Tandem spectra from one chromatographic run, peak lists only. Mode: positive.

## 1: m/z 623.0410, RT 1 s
**++++, >60%** 540.006	623.032
**+++, 25-60%** 477.990
**++, 5-25%** 289.943	331.954	351.959	393.970	413.977	415.974	455.988	475.995	541.008	558.016
**+, <5%** 125.991	457.984	478.992

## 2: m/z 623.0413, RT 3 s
**++++, >60%** 540.006
**+++, 25-60%** 475.993	477.989	558.018
**++, 5-25%** 331.954	351.961	393.971	413.978	415.972	455.988	457.984	478.985	541.009

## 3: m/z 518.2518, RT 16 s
**++++, >60%** 118.086
**+++, 25-60%** 72.081
**++, 5-25%** 85.028	97.028	119.089	143.070	203.092	423.149
**+, <5%** 73.084	100.076	101.059	127.036	145.050	167.070	173.081	185.084

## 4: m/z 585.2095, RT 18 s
**++++, >60%** 585.201
**++, 5-25%** 162.053	405.135	406.139	423.143

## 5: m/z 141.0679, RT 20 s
**++++, >60%** 81.045
**+++, 25-60%** 95.061
**++, 5-25%** 68.050	82.051

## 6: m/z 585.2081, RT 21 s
**++++, >60%** 585.201
**++, 5-25%** 319.070	337.079	405.137	406.140	423.146	468.118

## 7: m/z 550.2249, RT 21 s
**++++, >60%** 150.058
**+++, 25-60%** 104.053	133.031
**++, 5-25%** 102.055	151.061	152.054
**+, <5%** 97.029	105.056	106.047	134.035	135.026	143.070	319.070	337.080	387.057

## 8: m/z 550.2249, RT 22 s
**++++, >60%** 150.058
**+++, 25-60%** 104.053	133.032
**++, 5-25%** 102.055	151.060
**+, <5%** 97.027	106.051	134.034	143.069	152.055	203.093	259.046	319.067	335.041

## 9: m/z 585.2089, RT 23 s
**++++, >60%** 585.201
**++, 5-25%** 301.086	405.138
**+, <5%** 143.069	211.057	220.061	229.064	271.074	292.079	302.091	406.143	407.143	525.178

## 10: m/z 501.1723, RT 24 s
**++++, >60%** 301.086
**+++, 25-60%** 335.044
**++, 5-25%** 211.056	220.061	229.063	261.095	263.110	275.020	292.081	293.030

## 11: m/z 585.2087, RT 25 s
**++++, >60%** 405.135
**++, 5-25%** 202.052	211.054	220.061	229.067	292.079	301.087	406.143	407.144	525.180
**+, <5%** 203.056	302.088

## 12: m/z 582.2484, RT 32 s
**++++, >60%** 182.082
**+++, 25-60%** 136.076	165.054
**++, 5-25%** 123.045	137.078	147.045	183.084	401.104
**+, <5%** 166.059	256.047	419.112

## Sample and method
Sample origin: Homo sapiens
Instrument: maXis
Preparation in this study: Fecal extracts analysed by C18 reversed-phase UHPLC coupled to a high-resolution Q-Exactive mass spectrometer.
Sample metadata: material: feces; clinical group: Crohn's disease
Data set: IBD Severity Part 2 Human Samples
Tags: Human, IBD, Fecal, Serum
